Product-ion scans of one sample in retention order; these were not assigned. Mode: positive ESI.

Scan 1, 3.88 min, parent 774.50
strong (>30%): 112.8942 242.0170 257.9974 281.0510 429.0961 613.7495 758.2323 759.2233 760.2263 761.2335 772.8165
medium (5-30%): 220.0415 226.0472 259.9962 266.9980 415.0307 457.8974 481.3938 506.0475 664.9959 697.8286 719.8609 751.5331 754.4550 761.6053 764.8162 766.6568 767.6486

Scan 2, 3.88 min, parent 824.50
strong (>30%): 220.0341 242.0202 257.9884 355.0744 519.0084 551.5012 577.5161 638.5269 768.7267 802.8007 808.6055 810.6464 821.7090 822.7093
medium (5-30%): 112.8957 219.0305 226.0480 337.9341 353.9451 360.0233 505.0219 549.0161 616.4919 627.7812 701.0443 708.7643 807.8062 818.6313

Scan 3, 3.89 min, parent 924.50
strong (>30%): 112.8918 220.0351 242.0137 257.9850 711.8167 820.7863 851.0197 890.7253 903.7116 903.7795 905.5211 906.2369 906.7326 906.8006 907.2612 908.7214 912.7897 919.7747 921.9961
medium (5-30%): 114.8922 295.0987 355.0603 744.8504 895.8029 902.6293 904.8768 905.9928 908.2471

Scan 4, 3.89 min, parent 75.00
strong (>30%): 59.0481 60.0438
medium (5-30%): 51.0213 53.0020 55.0536 56.0481 57.0561 61.0280 65.0355 69.0434 69.0686 70.0623
weak (<5%): 53.0378 58.0632 67.0538 71.0715

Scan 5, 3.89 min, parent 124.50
strong (>30%): 86.0963
medium (5-30%): 55.0544 56.0496 57.0563 58.0654 59.0497 59.0729 65.0391 69.0705 70.0655 73.0649 77.0397 79.0529 84.0448 87.1005 91.0544 107.0499 109.0106 116.0675 118.0867 119.0446 121.0308
weak (<5%): 51.0231 53.0382 67.0534 81.0706 86.0595 114.0652

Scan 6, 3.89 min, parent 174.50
strong (>30%): 91.0547 119.0494 123.0442 136.0756 165.0543
medium (5-30%): 77.0391 92.0586 95.0494 107.0497 118.0664 120.0522 124.0474 137.0775 147.0441 149.0217 162.1112 166.0577 169.0336
weak (<5%): 65.0388 93.0660 132.1001 136.0162 148.0478 153.0424 163.0395

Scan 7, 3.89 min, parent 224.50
strong (>30%): 142.0866 149.0237 204.0637 205.1602 219.1755 220.1833
medium (5-30%): 57.0694 70.0641 91.0525 96.9221 129.0701 130.0774 136.0762 143.0856 145.1019 159.0672 165.0557 176.0656 177.1259 182.0836 202.1169 203.0504 203.1451 205.0680 206.1619 207.1730 217.1092 221.1808

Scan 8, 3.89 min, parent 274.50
strong (>30%): 149.0234
medium (5-30%): 86.0958 132.1019 137.0451 150.0287 150.0767 205.0843 226.0460
weak (<5%): 57.0690 121.0295 133.1037 154.0849 176.0652 192.0404 229.2186 242.0169 258.1152 262.1262 271.1873

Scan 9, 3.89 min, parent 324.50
strong (>30%): 136.0741 165.0535 182.0787 204.0601 226.0433
medium (5-30%): 86.0938 111.1153 119.0478 123.0453 132.0990 137.0436 159.0316 164.9176 176.0646 180.8915 183.0809 192.0373 197.9275 199.1635 203.0522 205.0671 242.0148 257.9908 286.0117 299.2558 301.1374 317.1828 321.8990

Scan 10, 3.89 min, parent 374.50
strong (>30%): 73.0453 149.0217 226.0443 266.9971 355.0714 356.0702 371.1011
medium (5-30%): 129.0543 136.0738 147.0612 165.0535 176.0660 180.8965 182.0800 199.9240 203.0500 204.0598 242.0161 250.9669 251.9694 257.9908 265.0251 267.9991 268.9957 281.0496 353.9336 357.0685 372.1014

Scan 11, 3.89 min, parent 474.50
strong (>30%): 221.0837 226.0488 341.0181 342.0193 429.0926 430.0930 445.1208 446.1197
medium (5-30%): 73.0463 147.0673 149.0473 176.0656 207.0318 242.0232 257.9929 281.0545 282.0501 295.1070 324.9901 343.0160 344.0181 360.0374 369.1247 431.0840 447.1229 448.1199 462.1498 463.1528

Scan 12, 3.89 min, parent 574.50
strong (>30%): 221.0846 226.0452 242.0209 257.9923 383.9496 503.0445 563.5420 564.0023
medium (5-30%): 112.8938 180.8920 192.0376 222.0881 243.0253 313.2764 350.9069 355.0672 356.0707 357.9336 399.9189 445.0612 447.0951 551.1927 551.4992 552.2239 563.8264 564.0612 565.5043 566.5526

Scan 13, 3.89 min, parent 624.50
strong (>30%): 355.0690 610.1826 611.1786 612.1759
medium (5-30%): 112.8948 147.0655 221.0861 226.0477 242.0228 257.9942 267.0023 281.0495 282.0536 295.1064 341.2236 356.0707 357.0757 358.0757 361.9982 383.9370 399.9142 489.0605 535.8142 605.6028 607.0367 613.1833 614.1667 615.1529

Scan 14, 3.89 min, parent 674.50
strong (>30%): 226.0443 341.0240 429.0900
medium (5-30%): 112.8961 220.0295 221.0840 242.0239 257.9927 281.0501 355.0703 369.1101 430.0778 431.0776 432.0877 461.0618 473.1543 475.8429 494.0035 496.9899 595.8639 625.1586 651.7484 655.7854 660.2411 663.7147 666.6212 670.5211 672.4826

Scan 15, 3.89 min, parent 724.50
strong (>30%): 112.8961 192.0425 220.0380 226.0459 242.0198 257.9927 373.9062 503.0277 505.0188 514.9498 518.9859 535.9843 548.9750 550.0557 569.9089 573.0114 573.8162 581.7969 700.5060 702.0656 704.4849 704.7698 714.0869 715.1750 716.1942 717.1885
medium (5-30%): 221.1324 375.9160

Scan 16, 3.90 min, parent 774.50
strong (>30%): 220.0355 257.9892 467.3663 493.3770 495.3856 754.6314 758.2098 759.2059 760.2423 761.2126 765.7071 768.6909
medium (5-30%): 112.8930 242.0203 243.0124 281.0506 341.0149 416.0499 429.1045 481.3961 546.6627 577.5027 582.1546 745.6525 751.7114 757.6132 763.2081 769.7570

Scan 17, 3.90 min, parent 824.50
strong (>30%): 112.8959 220.0359 242.0191 257.9862 281.0579 355.0666 546.9995 551.4962 579.5185 620.9638 632.0559 640.4412 709.8063 718.8763 772.8594 793.7993 808.6214 814.8176 816.6487
medium (5-30%): 114.8905 226.0442 459.8860 549.4814 549.8040 577.5151 699.6354 788.4568 790.6573

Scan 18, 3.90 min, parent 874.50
strong (>30%): 242.0156 577.5154 579.5360 820.8629 826.7854 850.7622 852.7905 860.7496 865.9697
medium (5-30%): 112.8944 114.8928 257.9989 551.5154 565.4539 573.4881 578.5249 578.9595 580.5323 591.5214 603.5310 819.1043 836.8433 851.7822 858.6999 864.8022 866.7719 867.7243 868.7396

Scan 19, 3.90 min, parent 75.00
strong (>30%): 59.0485 60.0433
medium (5-30%): 51.0230 53.0009 55.0525 56.0479 57.0545 58.0626 61.0292 65.0365 69.0437
weak (<5%): 53.0357 55.0180 60.0808 69.0683 70.0632

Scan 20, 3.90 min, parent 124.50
strong (>30%): 58.0642 69.0690 86.0947 91.0530 118.0840
medium (5-30%): 55.0537 56.0485 57.0556 59.0484 59.0710 65.0373 67.0538 70.0638 72.0797 73.0640 77.0373 79.0533 81.0679 84.0433 86.0585 87.0983 107.0479 109.0085 114.0626 116.0612 119.0478 119.0852 121.0296

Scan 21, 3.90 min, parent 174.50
strong (>30%): 91.0546 119.0494 123.0440 136.0754 165.0549
medium (5-30%): 77.0385 92.0574 95.0491 107.0493 118.0636 120.0530 124.0471 137.0784 147.0439 149.0242 162.1124 166.0578
weak (<5%): 65.0386 69.0699 169.0352

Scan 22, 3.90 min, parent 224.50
strong (>30%): 129.0683 149.0231 203.0517 204.0621 205.1581 219.1735 220.1810
medium (5-30%): 69.0697 70.0640 93.0683 111.1156 121.0262 136.0739 140.9989 142.0843 145.0997 155.0722 159.0643 165.0559 176.0695 180.0923 182.0774 191.0035 203.1444 205.0626 206.1599 207.1668 222.1013

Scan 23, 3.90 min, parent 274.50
strong (>30%): 149.0227
medium (5-30%): 86.0963 132.1008 150.0257 154.0830 176.0651 205.0851 226.0445
weak (<5%): 57.0693 121.0275 137.0432 150.0756 175.1140 229.2091 233.2043 242.0158 257.9942 258.1098 262.1300

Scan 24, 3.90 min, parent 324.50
strong (>30%): 132.0996 136.0740 165.0521 176.0641 182.0796 204.0610 226.0420
medium (5-30%): 112.8925 119.0489 123.0424 137.0420 147.0413 154.0450 154.0812 159.0235 164.9226 166.0562 180.8937 183.0823 192.0372 197.9269 199.1671 203.0498 205.0678 215.0230 242.0172 257.2406 276.0742

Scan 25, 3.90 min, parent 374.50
strong (>30%): 149.0216 182.0813 204.0615 226.0458 266.9990 355.0703 356.0722 357.0679 371.0998
medium (5-30%): 73.0468 136.0760 164.9190 165.0553 175.1185 176.0674 199.9249 203.0542 207.0355 242.0183 250.9672 257.9960 265.0190 267.9987 268.9978 281.0525 282.0537 285.0079 372.0982

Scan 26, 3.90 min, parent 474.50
strong (>30%): 147.0654 221.0862 226.0462 242.0175 341.0175 342.0173 369.1234 429.0902 445.1211 446.1206 447.1209
medium (5-30%): 73.0464 207.0312 227.0465 281.0502 283.9995 295.1011 343.0175 344.0210 355.0713 430.0966 431.0887 443.1330 448.1154 457.4020 459.1726 462.1518 464.1510

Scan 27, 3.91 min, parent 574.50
strong (>30%): 192.0381 222.0823 226.0449 242.0178 383.9538 429.0999 445.0887 447.0538 448.0932 505.0219 551.2195 551.5099 552.4994 563.0793
medium (5-30%): 112.8922 176.0674 180.8939 204.0597 301.1555 445.0681 455.0532 518.9827 537.4827 548.9518 550.4996 555.4677 557.1597 563.5447

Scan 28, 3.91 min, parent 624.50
strong (>30%): 355.0703 610.1823 611.1835 612.1815
medium (5-30%): 221.0824 222.0873 226.0484 242.0195 257.9919 266.9998 281.0536 283.0523 341.3003 356.0731 357.0644 400.9938 415.0394 445.0588 579.5271 597.1505 609.7777 613.1982 614.1746 615.1388 618.9630
weak (<5%): 220.0418 358.0699 432.0378

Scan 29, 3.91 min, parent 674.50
strong (>30%): 226.0438 242.0199 257.9958 341.0118 355.0723 429.0905 430.0938 431.0832 657.5975 659.5374 672.5009
medium (5-30%): 147.0656 220.0369 277.2178 281.0514 342.0199 379.1237 383.3234 383.9510 519.0309 560.9864 585.8951 651.7123 652.1523 664.4571 665.4768 667.6888 670.8392

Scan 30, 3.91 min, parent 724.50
strong (>30%): 702.5252 708.4766 709.4931 722.5057
medium (5-30%): 132.0989 204.0617 220.0420 242.0177 277.2103 441.3188 503.0340 560.9462 701.2463 702.9452 703.5412 704.4811 705.3210 705.5198 706.1539 707.4492 711.5524 713.4473 714.4341 714.8758 717.5819 721.2219 721.5120 722.3829

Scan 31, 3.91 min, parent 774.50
strong (>30%): 758.2248 759.2189 760.2222 761.1804 762.8766 768.6763
medium (5-30%): 112.8921 204.0588 220.0330 242.0187 257.9963 281.0509 357.0581 429.0869 467.3663 470.9696 479.3705 485.9199 505.2727 569.8718 574.9669 612.8682 752.8206 757.7326 765.1406 766.6570 766.7352 770.6976

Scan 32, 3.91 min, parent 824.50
strong (>30%): 114.8917 220.0369 242.0231 257.9923 457.8790 523.4707 549.7907 551.4928 560.9883 666.9567 672.6804 699.2134 746.8909 753.6835 760.8885 777.8062 789.8691 800.7736 801.5890 803.9578 805.7420 808.7057 808.9186 811.5637 814.6160 816.8586 822.8310
medium (5-30%): 707.0961

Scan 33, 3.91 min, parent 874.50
strong (>30%): 242.0192 257.9968 551.5053 577.5162 579.5380 580.5179 687.0483 741.6473 758.7982 818.8618 830.4034 830.9610 831.7224 851.6957 852.0625 852.8182 853.7889 853.8732 855.5618 858.6047 863.0257 866.6721
medium (5-30%): 114.8920 220.0351 707.6746 765.9963 850.7686 855.7601

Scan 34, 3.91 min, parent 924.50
strong (>30%): 112.8972 220.0390 242.0162 257.9901 816.8344 903.7641 907.2943 908.8518 918.7131 922.0074 922.0549 922.9556
medium (5-30%): 114.8937 429.0911 431.0902 517.8187 726.8763 769.8315 792.8367 794.8102 894.9199 900.9587 902.8799 905.9548 906.2566 906.7073 909.6736 912.7814

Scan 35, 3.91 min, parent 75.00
strong (>30%): 59.0500 60.0448
medium (5-30%): 53.0024 53.0389 55.0543 56.0505 57.0547 58.0652 61.0318 65.0384 69.0440
weak (<5%): 51.0221 60.0811 67.0550 69.0690 70.0656

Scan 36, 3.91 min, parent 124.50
strong (>30%): 86.0950
medium (5-30%): 55.0256 55.0531 56.0494 57.0561 58.0647 59.0482 59.0704 65.0380 67.0525 69.0690 70.0643 73.0635 77.0379 79.0519 84.0442 87.0969 91.0530 107.0475 114.0668 118.0853 119.0459 121.0299
weak (<5%): 51.0227 53.0371 72.0804 93.0653 119.0926

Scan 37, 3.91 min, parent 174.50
strong (>30%): 91.0526 119.0483 123.0429 136.0746 165.0543
medium (5-30%): 77.0373 92.0562 95.0482 107.0479 120.0521 124.0447 137.0778 147.0428 162.1139 166.0574
weak (<5%): 65.0375 79.0528 103.0506 117.0592 118.0641 121.0623 149.0212 163.0400

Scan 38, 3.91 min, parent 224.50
strong (>30%): 149.0222 204.0606 205.1584
medium (5-30%): 69.0689 70.0637 111.1170 128.0611 129.0680 130.0697 136.0778 142.0853 145.1004 158.0265 159.0636 165.0565 176.0648 177.0537 177.1283 182.0826 183.0919 203.0528 203.1409 205.0680 206.1631 209.0973 217.1947 219.1733 220.1831

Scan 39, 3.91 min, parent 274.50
strong (>30%): 149.0228
medium (5-30%): 86.0944 132.1016 150.0253 154.0820 176.0649 205.0854 226.0437
weak (<5%): 57.0687 121.0272 137.0462 150.0771 192.0379 235.2057 242.0209 252.1638 258.1107

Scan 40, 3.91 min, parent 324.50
strong (>30%): 132.1011 136.0747 165.0536 176.0634 182.0815 192.0390 203.0521 204.0625 226.0440 242.0178
medium (5-30%): 86.0952 123.0466 137.0457 137.0804 147.0432 153.0237 159.0291 166.0562 180.8948 183.0831 197.9238 199.1679 205.0665 244.0148 257.9969 301.1448 305.2492 313.2752

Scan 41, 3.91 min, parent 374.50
strong (>30%): 149.0235 182.0807 226.0450 267.0000 268.0020 355.0719 356.0713 371.1003
medium (5-30%): 73.0473 129.0554 136.0760 147.0654 165.0553 176.0660 199.9248 203.0547 204.0629 207.0299 242.0204 244.0171 250.9712 265.0208 268.9984 269.9950 281.0551 285.0142 357.0684 372.1003

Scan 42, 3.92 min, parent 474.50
strong (>30%): 147.0645 221.0823 226.0429 341.0192 369.1195 429.0889 445.1202 446.1224 447.1162
medium (5-30%): 73.0460 207.0322 208.0259 222.0864 223.0734 242.0171 281.0467 295.1028 324.9881 342.0167 343.0179 370.1166 430.0910 448.1303 449.1259 459.1689 462.1430 463.1463 467.1198

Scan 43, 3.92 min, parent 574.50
strong (>30%): 112.8965 147.0665 180.8992 221.0887 222.0829 223.0788 226.0484 238.8564 242.0222 257.9933 281.0518 284.2924 369.0104 383.9572 400.9775 447.0998 453.0493 465.0710 503.0223 551.2220 551.4705 551.5189 552.5060 557.0574 560.9984 561.5150 564.4581 565.4893

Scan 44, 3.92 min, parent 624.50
strong (>30%): 355.0718 610.1830 611.1866 612.1876
medium (5-30%): 221.0855 226.0426 242.0176 257.9914 267.0022 281.0542 295.1033 341.2747 356.0699 357.0713 400.9892 415.0310 499.8978 503.0349 611.6124 613.1844 614.1846
weak (<5%): 282.0634 296.0987 326.9666 445.0775 471.0412 593.1207 608.5737

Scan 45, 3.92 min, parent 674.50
strong (>30%): 220.0345 221.0799 226.0448 242.0190 257.9931 341.0182 355.0762 429.0957 430.0920 431.0918 438.0977 660.9552
medium (5-30%): 207.0296 208.0352 223.0711 267.0064 295.0992 342.0236 357.0710 391.9122 473.1710 479.8477 489.0638 490.0559 506.9320 548.9946 660.2222 674.4957

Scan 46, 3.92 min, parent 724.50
strong (>30%): 220.0383 242.0201 605.7546 669.1335 673.7369 702.8867 703.6732 703.8209 703.9204 704.7514 705.6900 706.0877 708.8524 709.3788 710.6281 715.5986 720.0406 720.7532 722.0276
medium (5-30%): 219.0217 437.3354 717.7573 719.9686 720.6129 721.2196 721.7734

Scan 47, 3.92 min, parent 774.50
strong (>30%): 257.9913 758.2250 759.2208 760.2276
medium (5-30%): 220.0400 242.0161 281.0493 467.3681 493.3831 495.4242 503.0223 503.0840 511.4188 565.7707 579.5554 607.5599 749.6204 750.9428 758.0218 761.2446 762.8681 765.1851 765.6492 766.6546 767.6403 769.6293 770.6761 772.0485

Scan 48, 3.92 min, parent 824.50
strong (>30%): 204.0626 242.0221 551.5112 552.5036 575.5046 801.9625 809.7639 810.7827 815.5853 816.6244
medium (5-30%): 112.8990 220.0436 226.0472 257.9953 356.0756 493.3831 503.4561 505.0500 519.3905 523.4717 531.4275 537.5099 577.5139 580.1369 620.9263 705.4387 811.7986 821.8769

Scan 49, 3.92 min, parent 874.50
strong (>30%): 577.5311 599.5067 601.5284 850.8022 853.8206 855.7585 872.7699
medium (5-30%): 242.0250 257.9983 551.5163 565.5289 575.4987 578.5230 579.5273 580.5367 593.5533 600.5069 602.5103 603.5319 604.5334 605.5536 607.5651 852.8147 854.8212 866.7279 867.7809 870.7631 871.7159

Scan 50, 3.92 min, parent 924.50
strong (>30%): 242.0213 790.3788 864.7916 902.8351 904.6606 905.8164 906.2555 906.7729 907.2663 908.2684 915.9006 918.7639 920.8315
medium (5-30%): 220.0477 257.9980 704.9362 721.6406 815.6982 889.5855 891.7139 901.7746 901.8340 904.8815 905.9141 908.7047 913.7094 920.7493 921.9196

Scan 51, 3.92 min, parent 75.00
strong (>30%): 59.0500 60.0446
medium (5-30%): 53.0024 53.0399 55.0534 56.0499 57.0565 61.0291 65.0385 69.0450 73.0661
weak (<5%): 51.0231 55.0172 58.0606 60.9863 67.0541 69.0705 70.0632

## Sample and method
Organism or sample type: Homo sapiens
MS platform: TripleTOF 5600+
Clinical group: NASH with hepatocellular carcinoma
Method: SWATH positive mode
Material: serum
Data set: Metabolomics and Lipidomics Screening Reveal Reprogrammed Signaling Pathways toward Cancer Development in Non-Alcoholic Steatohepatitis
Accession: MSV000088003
